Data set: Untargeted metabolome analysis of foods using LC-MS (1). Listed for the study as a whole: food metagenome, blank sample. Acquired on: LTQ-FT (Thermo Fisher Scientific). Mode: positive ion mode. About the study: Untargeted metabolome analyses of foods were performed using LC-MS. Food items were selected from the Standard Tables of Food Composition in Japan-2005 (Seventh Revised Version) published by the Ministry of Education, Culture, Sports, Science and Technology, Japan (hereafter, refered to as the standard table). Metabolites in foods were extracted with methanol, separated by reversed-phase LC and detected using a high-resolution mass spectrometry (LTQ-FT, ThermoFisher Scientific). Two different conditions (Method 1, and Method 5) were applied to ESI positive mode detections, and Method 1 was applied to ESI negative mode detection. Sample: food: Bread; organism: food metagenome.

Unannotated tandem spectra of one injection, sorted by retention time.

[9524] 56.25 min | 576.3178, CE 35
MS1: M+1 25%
strong (>30%): 558.3204
medium (5-30%): 522.3311

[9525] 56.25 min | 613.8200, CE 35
strong (>30%): 577.3076 595.4922
medium (5-30%): 296.2247 314.3820 373.3041 393.4495 397.3450 414.1431 450.9571 453.1937 481.5190 493.4050 546.3575 553.5875 554.6320 560.7230 567.6471 576.4634 578.0247 596.4495 604.6392
weak (<5%): 362.0665 418.4622 425.4619 443.3718 561.4315 569.0549

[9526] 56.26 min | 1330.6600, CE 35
strong (>30%): 793.4550 1144.3584 1241.9824 1300.9597 1313.2686
medium (5-30%): 857.3251 1158.6029 1254.7305 1286.6332 1303.8147 1313.9377

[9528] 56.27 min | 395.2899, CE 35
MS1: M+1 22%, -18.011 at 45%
strong (>30%): 377.3816
medium (5-30%): 348.2011 359.3362 378.4131

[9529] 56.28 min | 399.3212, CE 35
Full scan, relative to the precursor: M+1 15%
strong (>30%): 381.3275
medium (5-30%): 363.3310

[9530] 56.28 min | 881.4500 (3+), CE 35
strong (>30%): 846.2366 869.3214 1099.9558 1843.9540 1939.8068 1952.0941 1968.5048 1974.6051 1983.7039 1987.8010
medium (5-30%): 443.2155 657.4720 769.8937 840.1953 960.2943 984.1446 1030.5542 1049.3689 1077.9690 1091.7091 1100.7600 1191.1925 1807.5076 1875.3842 1913.9183 1950.1857 1986.0222 1995.6608

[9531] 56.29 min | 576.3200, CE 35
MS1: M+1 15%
strong (>30%): 558.4245
medium (5-30%): 557.8207

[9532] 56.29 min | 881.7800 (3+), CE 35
strong (>30%): 846.1401 1851.1443 1857.7665 1941.0206 1951.8230 1953.1278 1960.0736 1963.0707 1967.1604 1969.7621 1981.9075 1996.8978 1999.8632
medium (5-30%): 860.5955 923.3135 1050.1318 1100.0371 1100.7972 1874.0343 1884.9426 1885.6425 1907.5032 1919.4225 1942.9393 1961.5188 1975.0663 1984.4592 1993.1638

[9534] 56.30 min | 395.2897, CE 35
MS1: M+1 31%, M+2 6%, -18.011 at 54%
strong (>30%): 377.3201
medium (5-30%): 348.3733 359.3153

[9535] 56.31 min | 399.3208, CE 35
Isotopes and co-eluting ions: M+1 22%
strong (>30%): 381.3307
medium (5-30%): 363.2664

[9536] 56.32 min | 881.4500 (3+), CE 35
strong (>30%): 846.4259 1978.7985
medium (5-30%): 675.4803 713.4061 769.9741 810.9672 840.1966 845.7557 850.0250 869.1469 983.8864 984.7758 1049.5520 1100.0859 1190.7897 1618.4534 1939.4065 1953.5614 1963.8929 1966.6598 1974.6893 1983.4811 1990.5490 1991.7242 1994.6832
weak (<5%): 1191.5273 1896.1320 1967.5398

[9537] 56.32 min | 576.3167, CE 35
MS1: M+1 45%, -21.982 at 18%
strong (>30%): 558.3315

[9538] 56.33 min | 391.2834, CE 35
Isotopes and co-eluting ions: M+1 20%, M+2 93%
strong (>30%): 358.1123 375.2325
medium (5-30%): 346.1805

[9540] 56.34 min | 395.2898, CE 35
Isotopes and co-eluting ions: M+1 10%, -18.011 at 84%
strong (>30%): 377.3310
medium (5-30%): 359.2750

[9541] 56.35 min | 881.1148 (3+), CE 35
strong (>30%): 846.1817 869.3834 1100.1553 1921.2682 1965.3990 1971.5344 1974.1405 1988.8591 1996.6195
medium (5-30%): 443.2742 769.8328 840.3126 857.6188 984.2347 1049.3893 1091.3813 1141.6907 1191.2084 1864.9124 1874.1180 1950.2716 1952.0251 1962.1425 1964.1926 1968.5157 1977.9983 1997.6947 1998.4934

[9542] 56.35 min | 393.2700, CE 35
strong (>30%): 358.1544 375.2287
medium (5-30%): 346.2450

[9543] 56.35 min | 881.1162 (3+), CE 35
strong (>30%): 846.4555 869.2851 984.1537 1049.5457 1100.2390 1914.7198 1928.4835 1938.7125 1948.5221 1962.4484 1998.4749
medium (5-30%): 443.1824 713.7569 834.4764 845.5377 1050.2816 1091.4166 1141.5656 1191.4882 1825.1993 1889.8362 1947.2004 1956.1161 1982.0890 1984.4467 1985.8894 1989.4368 1995.6920

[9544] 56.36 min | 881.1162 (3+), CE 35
strong (>30%): 846.2611 1914.3422 1984.3168 1988.7864
medium (5-30%): 657.4812 769.8352 808.5348 868.9189 872.4202 927.4860 930.1951 984.0267 1011.2065 1049.2523 1150.5420 1794.3087 1849.7372 1855.7516 1876.6669 1901.9114 1907.1852 1940.2126 1946.4342 1962.9827 1968.7274 1985.7635 1993.4681 1995.8708

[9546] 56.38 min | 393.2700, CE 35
strong (>30%): 358.3104 375.2475
medium (5-30%): 346.2031

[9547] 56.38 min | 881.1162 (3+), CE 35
strong (>30%): 846.2596 869.3831 1049.6396 1100.2400 1965.1150 1990.8704 1996.5228
medium (5-30%): 544.2538 675.5566 769.9515 834.4710 840.5263 846.9125 927.9340 975.1234 983.7434 984.4897 1091.1943 1191.0002 1191.6617 1885.9592 1935.4845 1951.3938 1964.2491 1978.1635 1979.8850 1982.4778 1987.8009

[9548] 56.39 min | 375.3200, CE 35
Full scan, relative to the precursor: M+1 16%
strong (>30%): 357.3037
medium (5-30%): 339.3069

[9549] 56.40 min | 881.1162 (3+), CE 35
strong (>30%): 846.0189 1974.7820 1984.6515 1990.1466
medium (5-30%): 704.7878 811.3940 847.6149 869.2625 923.3213 927.5974 984.0237 1036.1145 1049.4758 1084.3513 1100.2153 1190.9043 1870.0741 1897.1276 1906.0901 1907.6620 1928.5184 1930.1852 1937.3749 1972.9651 1976.5344 1978.7190 1980.1863 1988.2501

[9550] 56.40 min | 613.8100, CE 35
strong (>30%): 253.1815 465.3505 492.9379 540.9276 553.6302 555.2440 579.4724 583.4131 594.8947
medium (5-30%): 177.8847 338.6642

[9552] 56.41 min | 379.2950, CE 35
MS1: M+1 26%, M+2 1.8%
strong (>30%): 361.2842 362.3065
medium (5-30%): 290.2265 343.3011 344.3783

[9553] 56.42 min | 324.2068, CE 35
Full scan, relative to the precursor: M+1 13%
strong (>30%): 268.2257

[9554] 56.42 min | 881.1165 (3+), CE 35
strong (>30%): 1986.0500 1992.8463 1996.5973
medium (5-30%): 984.1202 1861.0702 1880.3473 1904.2211 1917.7225 1925.1506 1931.3754 1948.6049 1957.3665 1961.0397 1969.4786 1971.4622 1974.5120 1997.9900
weak (<5%): 791.8588 868.5722 1049.5128 1221.5127 1252.5681 1890.0901 1922.1571

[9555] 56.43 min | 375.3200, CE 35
strong (>30%): 357.3275
medium (5-30%): 339.3156

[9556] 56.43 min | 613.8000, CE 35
strong (>30%): 449.3687 585.0748 595.2271 596.5004
medium (5-30%): 195.0251 238.2030 271.0343 317.1443 353.3374 409.1213 413.3451 461.2960 468.9641 474.8719 492.9177 502.7386 503.3659 523.0891 541.1678 553.4078 567.2657 569.3297 570.5500 577.3217 579.1399 586.6265 598.5475 604.0473

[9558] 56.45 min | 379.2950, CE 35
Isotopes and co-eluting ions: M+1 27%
strong (>30%): 361.3256 362.3675
medium (5-30%): 344.3682 347.3047

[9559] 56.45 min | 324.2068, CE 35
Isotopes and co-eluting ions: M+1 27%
strong (>30%): 268.1332

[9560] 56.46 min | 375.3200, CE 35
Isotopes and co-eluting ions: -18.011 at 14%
strong (>30%): 357.3369
medium (5-30%): 339.3943

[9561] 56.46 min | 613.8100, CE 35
strong (>30%): 427.1155 438.6721 498.6896 513.2950 515.1526 551.1245 592.7687 595.6863
medium (5-30%): 227.8522 275.1554 308.3345 463.1353 470.2025 481.1387 542.2464 543.1953 554.9209 577.8391 581.5336 589.0265 596.9392 604.6280

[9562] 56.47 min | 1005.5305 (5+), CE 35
strong (>30%): 984.2441 1127.2355 1180.1453 1930.5369 1967.8727 1985.8455 1994.4938 1996.3964
medium (5-30%): 901.9800 943.9915 966.5222 1098.8345 1359.7145 1836.5001 1866.9091 1886.6056 1900.6965 1915.9353 1925.9587 1938.1937 1941.2311 1950.2816 1954.0768 1966.4153 1973.7576 1979.0873 1982.7206 1995.3783

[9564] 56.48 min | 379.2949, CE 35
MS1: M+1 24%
strong (>30%): 361.2750 362.3884
medium (5-30%): 290.2660 344.3832 347.2788
weak (<5%): 343.3165

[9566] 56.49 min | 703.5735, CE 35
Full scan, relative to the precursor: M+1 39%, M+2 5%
strong (>30%): 643.1392 664.8765 676.9318 685.5507 686.5822 688.9184
medium (5-30%): 316.0264 479.1650 513.5703 560.4891 563.3796 576.5430 595.2037 641.3760 650.5563 668.1438 669.1288 672.5581
weak (<5%): 249.2516 389.2581 592.6064

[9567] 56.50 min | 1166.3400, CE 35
strong (>30%): 1037.4316 1061.9771 1083.0796 1090.0250 1118.2996 1140.0627
medium (5-30%): 525.3778 623.9219 807.8674 844.0305 846.5044 856.4528 1008.7917 1038.3175 1083.9482 1111.7725 1119.0740 1120.3098 1127.8718 1139.1786 1150.2471 1152.2729
weak (<5%): 380.2597 470.2395 984.5785 1051.0013 1062.5955 1111.0422

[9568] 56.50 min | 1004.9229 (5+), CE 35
strong (>30%): 966.8292 1099.4629 1127.4609 1180.2076 1208.3043 1938.8353 1992.8386 1997.9161
medium (5-30%): 938.7473 944.2391 984.3479 994.8707 1041.1840 1061.9636 1128.1609 1151.9501 1172.2781 1180.8411 1195.0579 1464.7307 1811.2200 1859.7458 1931.7551 1941.1769 1942.5237 1977.0906 1994.2733 1995.1891

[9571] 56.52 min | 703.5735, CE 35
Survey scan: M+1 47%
strong (>30%): 511.7469 633.2255 672.9446 678.5092 682.1833 685.5628 686.5905 690.7745
medium (5-30%): 329.3304 354.4185 363.7861 377.6655 440.1053 447.3498 483.1049 509.0605 535.5655 551.2997 559.7416 571.2089 603.3967 624.3777 634.8925 644.0186 645.1362 668.3270 692.5574
weak (<5%): 666.3868

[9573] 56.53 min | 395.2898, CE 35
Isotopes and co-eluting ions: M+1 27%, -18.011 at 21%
strong (>30%): 378.3067
medium (5-30%): 360.2923

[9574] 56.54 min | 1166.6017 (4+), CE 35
strong (>30%): 1037.8318 1062.1969 1083.4180 1090.3303 1118.6885 1345.1127 1383.1881 1383.8568 1956.5648
medium (5-30%): 932.7720 1050.9781 1061.5016 1121.3721 1122.3232 1135.7952 1136.6353 1140.3755 1312.0002 1312.8076 1345.7787 1378.1686 1453.0112 1453.7419 1490.9576 1540.9462 1945.7947 1953.8025 1978.6487

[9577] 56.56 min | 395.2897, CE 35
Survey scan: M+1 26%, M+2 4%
strong (>30%): 379.3285
medium (5-30%): 361.3539 362.3425 380.4276

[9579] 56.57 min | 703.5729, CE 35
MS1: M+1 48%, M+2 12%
strong (>30%): 479.2639 584.3351 606.9321 685.6284 686.4763 695.3815
medium (5-30%): 201.1276 250.1064 349.3574 365.3447 438.7089 445.2836 496.4243 503.1882 509.3891 519.8927 538.9291 558.9838 572.9820 589.7809 597.1852 624.4860 627.0615 631.9977 646.4382 650.1293 668.5015 674.9283

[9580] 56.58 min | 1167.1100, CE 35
strong (>30%): 1037.9077 1062.1426 1083.3979 1090.5468 1118.5945
medium (5-30%): 932.3231 959.0897 1051.2649 1055.5800 1061.4348 1079.4414 1084.3438 1086.2719 1111.6339 1121.8730 1128.6658 1135.8804 1140.2909 1141.1797 1149.7292

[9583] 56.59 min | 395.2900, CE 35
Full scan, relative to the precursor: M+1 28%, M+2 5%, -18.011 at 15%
strong (>30%): 379.3132
medium (5-30%): 361.3485 362.4014 380.2830

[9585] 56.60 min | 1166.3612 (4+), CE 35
strong (>30%): 1061.7865 1090.3823 1383.0656 1915.8451 1950.2614 1985.7408 1990.9432
medium (5-30%): 1037.5953 1038.3433 1050.9869 1083.5393 1084.2664 1118.3003 1140.2843 1312.0500 1344.8528 1452.9933 1919.3376 1923.6112 1932.2726 1941.8610 1947.8344 1949.0975 1983.3876 1987.1145 1989.7909 1992.7069 1999.3939

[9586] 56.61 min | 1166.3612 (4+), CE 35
strong (>30%): 1037.7417 1083.5494 1090.4265 1118.7375 1345.5631 1383.2301 1453.1274
medium (5-30%): 1061.7897 1062.4670 1089.7900 1118.1339 1121.4768 1135.8147 1140.3453 1214.2485 1278.9714 1312.1732 1344.8887 1383.9833 1453.8180 1490.5267 1905.4742 1918.7072 1935.3298 1955.4260 1957.0090 1981.1195 1994.9115

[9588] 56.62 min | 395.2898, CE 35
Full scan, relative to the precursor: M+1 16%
strong (>30%): 379.3450
medium (5-30%): 361.3801 362.3318 380.4047

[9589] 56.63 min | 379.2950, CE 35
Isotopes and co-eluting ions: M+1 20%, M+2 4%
strong (>30%): 361.3710 362.2921

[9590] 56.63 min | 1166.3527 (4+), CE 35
strong (>30%): 1083.1718 1090.0415 1118.5322 1140.0297 1345.1156 1383.1713 1952.0040 1957.0667 1965.4257 1968.1259 1989.6078
medium (5-30%): 1037.4958 1061.7415 1084.0779 1135.6626 1278.9396 1312.2231 1453.0638 1490.9708 1849.7102 1899.7252 1922.4666 1925.0883 1931.9686 1963.8342 1982.8578 1994.9271 1999.7781

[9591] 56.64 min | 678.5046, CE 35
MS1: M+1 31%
strong (>30%): 369.2339 388.4514 448.1829 523.2239 546.7073 550.4123 622.1970 625.7522 632.2849 660.2682
medium (5-30%): 204.2516 356.4079 450.5287 642.1031 659.5088

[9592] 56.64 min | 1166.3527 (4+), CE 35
strong (>30%): 1090.2134 1135.8947 1344.7875 1383.1283 1893.9066 1916.9656 1961.2825 1978.0028
medium (5-30%): 1037.6049 1061.7469 1083.2974 1118.4550 1127.8274 1140.4333 1214.1598 1305.6863 1312.2048 1345.6637 1384.0624 1452.9521 1453.7418 1889.3357 1899.7111 1943.8956 1980.4114 1982.6764 1992.7396 1998.1448
